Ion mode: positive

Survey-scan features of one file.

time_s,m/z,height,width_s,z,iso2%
752,101.069,2.0e1,11,-,-
752,111.980,1.6e1,7,-,-
752,112.519,2.6e1,7,-,-
753,101.073,2.1e1,4,-,-
753,163.987,1.1e1,5,-,-
754,301.147,3.4e1,7,-,-
754,223.990,3.1e1,5,-,-
754,128.951,2.5e1,4,-,-
754,138.967,1.6e1,5,-,-
755,143.962,5.1e1,6,-,-
755,149.947,1.5e1,6,-,-
755,108.965,1.3e1,3,-,-
755,158.003,1.2e1,2,-,-
757,223.988,3.2e1,3,-,-
757,149.025,2.5e1,8,-,-
757,125.969,2.0e1,5,-,-
757,517.365,1.4e1,5,-,-
758,561.392,1.1e1,4,-,-
759,115.966,3.8e1,20,-,-
759,301.141,3.5e1,4,-,-
759,154.970,4.2e1,8,-,-
759,112.516,2.5e1,10,-,-
759,124.958,1.1e1,7,-,-
759,100.963,1.1e1,2,-,-
760,128.953,2.9e1,15,-,-
760,130.965,2.3e1,4,-,-
760,195.994,1.7e1,7,-,-
761,473.346,2.8e1,9,-,-
762,183.960,1.1e1,4,-,-
763,100.013,2.5e1,8,-,-
763,313.903,1.4e1,4,-,-
763,137.961,1.7e1,4,-,-
764,143.959,4.8e1,10,-,-
764,100.010,1.8e1,9,-,-
764,178.993,1.6e1,7,-,-
764,284.909,1.4e1,6,-,-
764,256.910,1.2e1,2,-,-
765,158.964,6.4e1,7,-,-
766,158.962,5.4e1,23,-,-
766,140.995,3.5e1,13,-,-
767,142.990,1.8e1,9,-,-
768,186.969,5.1e1,3,-,-
768,159.971,1.5e1,6,-,-
768,145.957,2.8e1,9,-,-
769,108.966,1.6e1,6,-,-
769,101.504,1.3e1,3,-,-
770,429.318,3.3e1,15,-,-
770,145.953,3.0e1,14,-,-
771,125.963,1.5e1,6,-,-
771,101.010,1.4e1,6,-,-
773,154.970,4.2e1,6,-,-
773,140.993,4.1e1,2,-,-
773,178.993,1.5e1,7,-,-
773,363.301,1.3e1,7,-,-
774,113.963,4.8e1,3,-,-
774,115.966,3.7e1,21,-,-
774,385.293,3.2e1,6,-,-
774,473.342,1.6e1,6,-,-
775,140.995,4.3e1,9,-,-
775,108.963,1.5e1,26,-,-
776,155.965,1.2e1,9,-,-
777,130.967,1.7e1,6,-,-
777,178.988,1.4e1,3,-,-
777,213.884,1.1e1,5,-,-
777,101.507,1.4e1,5,-,-
778,124.959,1.5e1,14,-,-
778,223.990,4.2e1,7,-,-
778,153.976,1.4e1,4,-,-
779,137.962,1.9e1,3,-,-
779,102.030,1.3e1,3,-,-
779,113.965,4.6e1,42,-,-
780,186.975,4.4e1,17,-,-
780,140.954,2.5e1,9,-,-
780,101.009,1.1e1,5,-,-
780,112.518,3.1e1,7,-,-
780,145.956,2.3e1,6,-,-
780,509.294,1.2e1,11,-,-
781,243.888,2.9e1,6,-,-
781,138.980,1.9e1,2,-,-
781,117.964,1.5e1,6,-,-
782,245.874,1.5e1,3,-,-
783,137.962,1.7e1,5,-,-
783,144.984,1.6e1,4,-,-
783,178.985,1.6e1,6,-,-
784,184.984,7.1e1,11,-,-
785,110.018,5.3e1,47,-,-
785,241.887,3.3e1,9,-,-
785,195.995,1.6e1,6,-,-
786,101.071,2.3e1,27,-,-
787,182.967,6.3e1,18,-,-
787,337.272,4.2e1,9,-,-
787,114.017,1.2e1,5,-,-
787,182.963,5.9e1,5,-,-
787,140.997,4.3e1,6,-,-
787,128.952,2.3e1,14,-,-
788,138.973,1.8e1,17,-,-
789,243.883,3.0e1,5,-,-
789,531.267,1.4e1,5,-,-
790,100.012,2.0e1,6,-,-
790,113.015,3.4e1,59,-,-
790,137.970,2.5e1,8,-,-
792,140.996,5.0e1,19,-,-
792,154.969,4.5e1,7,-,-
792,130.965,1.5e1,7,-,-
792,165.986,4.1e1,12,-,-
792,140.952,1.6e1,4,-,-
793,178.991,1.5e1,8,-,-
793,158.962,4.2e1,9,-,-
793,145.957,3.8e1,8,-,-
794,101.073,2.0e1,3,-,-
794,101.509,1.5e1,11,-,-
795,341.265,1.8e1,2,-,-
795,137.966,2.2e1,8,-,-
795,155.971,1.3e1,4,-,-
796,241.882,3.4e1,6,-,-
796,100.014,2.3e1,7,-,-
796,142.989,2.0e1,6,-,-
796,114.015,1.3e1,5,-,-
797,297.248,1.1e1,4,-,-
797,111.520,6.3e1,93,-,-
797,284.913,1.7e1,10,-,-
798,154.974,4.5e1,6,-,-
798,186.970,4.5e1,4,-,-
798,141.957,5.1e1,7,-,-
799,313.905,1.4e1,3,-,-
799,101.014,1.1e1,2,-,-
801,145.955,2.7e1,8,-,-
801,108.962,1.2e1,8,-,-
802,158.965,4.1e1,16,-,-
802,165.987,2.8e1,5,-,-
802,113.968,2.8e1,6,-,-
803,113.015,3.9e1,26,-,-
803,140.952,2.2e1,6,-,-
804,223.990,4.9e1,21,-,-
804,137.964,1.9e1,13,-,-
804,128.953,1.6e1,11,-,-
805,223.987,4.6e1,4,-,-
805,114.013,1.2e1,8,-,-
806,457.229,1.2e1,3,-,-
806,241.888,3.5e1,7,-,-
806,125.973,1.6e1,9,-,-
806,101.969,1.1e1,8,-,-
807,115.965,3.9e1,52,-,-
807,183.966,1.1e1,6,-,-
808,154.969,4.5e1,11,-,-
808,117.957,1.3e1,4,-,-
808,145.954,3.5e1,5,-,-
808,101.010,1.3e1,7,-,-
809,142.992,2.5e1,15,-,-
809,140.953,2.4e1,4,-,-
811,124.964,1.2e1,5,-,-
811,243.886,3.5e1,6,-,-
811,126.965,1.2e1,6,-,-
812,284.915,2.0e1,10,-,-
812,195.995,1.4e1,2,-,-
812,144.982,1.7e1,7,-,-
812,443.336,1.7e1,6,-,-
813,491.276,1.6e1,4,-,-
813,140.998,4.2e1,10,-,-
813,154.969,3.4e1,5,-,-
813,145.957,2.8e1,5,-,-
813,337.273,2.0e1,4,-,-
814,140.994,5.0e1,6,-,-
814,140.957,2.6e1,5,-,-
814,138.978,1.6e1,4,-,-
814,101.509,1.5e1,7,-,-
814,114.015,1.2e1,7,-,-
816,165.985,3.3e1,7,-,-
816,539.186,3.2e1,4,-,-
816,153.960,1.1e1,4,-,-
818,110.019,3.3e1,4,-,-
818,101.070,2.9e1,15,-,-
818,224.991,1.5e1,4,-,-
818,337.276,1.4e1,3,-,-
819,158.962,4.0e1,8,-,-
819,154.967,3.5e1,7,-,-
819,541.185,1.6e1,4,-,-
820,312.262,2.9e1,10,-,-
820,450.395,1.6e1,4,-,-
820,270.091,1.5e1,6,-,-
821,539.196,2.7e1,4,-,-
821,183.962,1.3e1,6,-,-
821,156.992,1.1e1,4,-,-
821,447.255,4.2e1,14,-,-
821,243.886,4.1e1,11,-,-
821,138.974,2.1e1,4,-,-
821,578.198,1.7e1,11,-,-
822,245.878,1.8e1,6,-,-
822,539.184,3.7e1,4,-,-
822,284.915,1.7e1,2,-,-
823,154.972,4.3e1,3,-,-
823,145.956,3.2e1,10,-,-
824,124.956,1.1e1,5,-,-
824,101.007,1.1e1,7,-,-
825,241.885,3.1e1,5,-,-
825,337.268,1.9e1,4,-,-
825,483.275,1.5e1,3,-,-
825,137.967,1.5e1,4,-,-
826,466.429,1.3e1,6,-,-
826,795.553,1.1e1,3,-,-
826,506.243,2.0e1,4,-,-
827,141.961,4.4e1,4,-,-
827,142.989,2.7e1,7,-,-
827,165.986,2.5e1,5,-,-
827,466.269,2.0e1,8,-,-
827,541.192,1.9e1,6,-,-
827,101.009,1.7e1,7,-,-
827,452.422,1.4e1,4,-,-
827,550.519,1.2e1,4,-,-
828,140.996,4.9e1,9,-,-
828,142.993,2.5e1,4,-,-
828,531.263,1.1e1,4,-,-
828,113.961,1.8e1,4,-,-
829,101.069,2.3e1,10,-,-
829,128.951,1.5e1,6,-,-
829,101.508,1.5e1,13,-,-
829,536.184,1.2e1,3,-,-
829,538.518,1.1e1,6,-,-
831,447.247,4.8e1,11,-,-
831,100.012,2.5e1,29,-,-
832,491.278,1.5e1,5,-,-
832,537.198,1.1e1,6,-,-
833,140.994,5.6e1,13,-,-
833,286.908,1.6e1,9,-,-
833,312.263,4.1e1,8,-,-
833,154.965,3.5e1,14,-,-
833,113.965,2.7e1,16,-,-
834,178.990,1.8e1,12,-,-
834,313.248,1.3e1,4,-,-
835,399.311,1.7e1,4,-,-
835,751.522,1.6e1,4,-,-
836,505.252,7.1e1,9,-,-
836,156.990,1.3e1,6,-,-
837,539.192,3.0e1,5,-,-
837,284.914,1.4e1,7,-,-
838,243.884,4.1e1,5,-,-
838,478.446,1.3e1,4,-,-
838,506.477,1.2e1,4,-,-
838,536.519,1.1e1,7,-,-
838,100.010,1.9e1,15,-,-
838,101.511,1.2e1,4,-,-
838,576.542,1.1e1,4,-,-
839,141.958,5.1e1,6,-,-
839,112.518,4.4e1,35,-,-
839,115.967,3.6e1,12,-,-
839,142.988,2.9e1,8,-,-
839,158.961,2.8e1,3,-,-
840,223.989,5.5e1,25,-,-
840,578.556,1.1e1,7,-,-
842,243.890,3.7e1,4,-,-
842,128.950,1.3e1,5,-,-
843,137.968,2.2e1,9,-,-
843,552.558,1.7e1,4,-,-
843,153.963,1.2e1,8,-,-
844,101.070,2.8e1,11,-,-
844,245.884,2.7e1,4,-,-
844,142.993,2.9e1,11,-,-
844,125.973,1.5e1,7,-,-
844,485.118,1.4e1,3,-,-
844,466.425,1.3e1,5,-,-
845,443.341,1.7e1,3,-,-
845,504.439,1.2e1,6,-,-
845,188.978,1.1e1,5,-,-
845,570.453,1.2e1,6,-,-
846,466.442,2.0e1,4,-,-
846,620.614,1.6e1,6,-,-
846,531.391,1.6e1,3,-,-
846,140.998,4.9e1,3,-,-
846,185.989,1.2e1,8,-,-
847,140.956,1.7e1,6,-,-
847,100.013,2.4e1,9,-,-
847,564.560,1.6e1,5,-,-
847,622.631,1.5e1,7,-,-
847,536.523,1.3e1,6,-,-
847,274.894,1.1e1,4,-,-
848,243.884,4.5e1,6,1,-
848,284.915,2.2e1,5,-,-
848,113.965,2.5e1,3,-,-
848,144.989,1.6e1,8,-,-
849,183.956,1.3e1,4,-,-
849,506.478,1.3e1,5,-,-
849,476.420,1.1e1,5,-,-
849,113.015,4.6e1,50,-,-
849,154.969,3.0e1,5,-,-
849,538.524,1.8e1,6,-,-
850,245.878,2.4e1,6,-,-
850,141.986,3.6e1,4,-,-
850,553.551,1.2e1,2,-,-
850,502.428,1.2e1,4,-,-
850,114.014,1.1e1,6,-,-
851,112.516,4.3e1,24,-,-
851,158.960,2.2e1,9,-,-
851,468.467,1.5e1,3,-,-
851,576.560,1.2e1,4,-,-
851,552.552,1.8e1,5,-,-
851,578.567,1.8e1,11,-,-
851,548.523,1.5e1,5,-,-
851,648.636,1.5e1,7,-,-
852,243.886,5.0e1,3,-,-
852,466.449,2.0e1,3,-,-
852,113.962,2.0e1,4,-,-
852,144.981,2.6e1,6,-,-
852,400.310,1.1e1,4,-,-
853,538.545,1.8e1,6,-,-
853,101.069,2.8e1,3,-,-
853,480.452,1.8e1,3,-,-
853,570.460,1.6e1,4,-,-
853,575.414,1.5e1,4,-,-
854,125.972,1.6e1,3,-,-
854,548.511,1.3e1,7,-,-
854,663.450,1.3e1,5,-,-
855,165.988,2.6e1,4,-,-
855,531.383,2.2e1,5,-,-
855,636.630,1.4e1,8,-,-
856,241.881,3.6e1,17,-,-
856,101.071,2.8e1,5,-,-
856,452.415,2.3e1,3,-,-
856,355.279,2.3e1,9,-,-
856,137.969,1.8e1,7,-,-
856,476.422,1.8e1,3,-,-
856,526.537,1.7e1,5,-,-
856,101.504,1.4e1,9,-,-
856,178.991,1.2e1,5,-,-
856,115.966,2.8e1,9,-,-
856,524.515,1.6e1,3,-,-
856,602.568,1.5e1,5,-,-
857,154.973,3.5e1,5,-,-
857,141.957,3.5e1,6,-,-
857,536.525,1.8e1,5,-,-
857,114.076,1.1e1,5,-,-
857,552.548,1.7e1,4,-,-
857,504.448,1.5e1,6,-,-
858,140.998,5.8e1,4,-,-
858,243.887,5.7e1,7,-,-
858,510.488,1.8e1,3,-,-
858,582.597,1.4e1,4,-,-
858,522.500,2.1e1,4,-,-
858,578.553,1.9e1,12,-,-
858,114.015,1.6e1,14,-,-
858,512.513,1.4e1,7,-,-
859,241.889,3.0e1,4,-,-
859,550.532,2.3e1,8,-,-
859,490.438,1.8e1,9,-,-
859,140.994,6.0e1,19,-,-
859,494.464,2.5e1,8,-,-
859,596.621,1.3e1,3,-,-
861,554.559,2.0e1,5,-,-
861,506.466,1.7e1,3,-,-
861,534.503,1.5e1,7,-,-
861,634.631,1.5e1,8,-,-
861,562.535,1.3e1,4,-,-
861,476.419,1.1e1,6,-,-
862,284.912,2.7e1,6,-,-
862,566.563,2.5e1,9,-,-
862,113.963,2.5e1,10,-,-
862,508.482,2.3e1,6,-,-
862,142.992,2.7e1,13,-,-
862,580.569,1.9e1,6,1,-
863,536.509,2.5e1,6,-,-
863,470.466,1.6e1,6,-,-
863,504.459,2.1e1,7,-,-
863,137.965,2.0e1,17,-,-
863,506.458,2.0e1,4,-,-
863,538.541,1.9e1,4,-,-
863,468.449,1.9e1,5,-,-
863,101.508,1.6e1,8,-,-
864,616.584,1.4e1,5,-,-
864,243.883,6.2e1,9,-,-
864,443.332,3.4e1,8,-,-
864,520.482,1.9e1,4,-,-
864,313.906,1.9e1,4,-,-
864,452.424,1.8e1,4,-,-
864,622.645,1.8e1,4,-,-
864,572.517,1.1e1,6,-,-
865,115.962,2.7e1,5,-,-
865,522.509,2.1e1,3,-,-
865,464.427,1.8e1,5,-,-
865,156.990,1.7e1,5,-,-
865,183.959,1.7e1,5,-,-
866,478.440,2.0e1,5,-,-
866,620.612,2.0e1,4,-,-
866,479.446,1.6e1,4,-,-
866,456.459,1.3e1,3,-,-
867,540.552,2.1e1,5,-,-
867,117.959,1.8e1,4,-,-
867,504.468,1.6e1,5,-,-
867,596.615,1.5e1,5,-,-
867,560.522,1.4e1,4,-,-
867,636.646,1.3e1,4,-,-
867,223.986,5.1e1,9,-,-
867,562.527,1.8e1,5,-,-
867,622.615,1.6e1,3,-,-
868,614.551,1.4e1,6,-,-
868,223.989,6.7e1,7,-,-
869,566.559,2.8e1,4,-,-
869,466.436,2.7e1,3,-,-
869,100.011,2.5e1,18,-,-
869,454.437,1.9e1,8,-,-
869,452.428,1.6e1,4,-,-
869,546.499,1.4e1,5,-,-
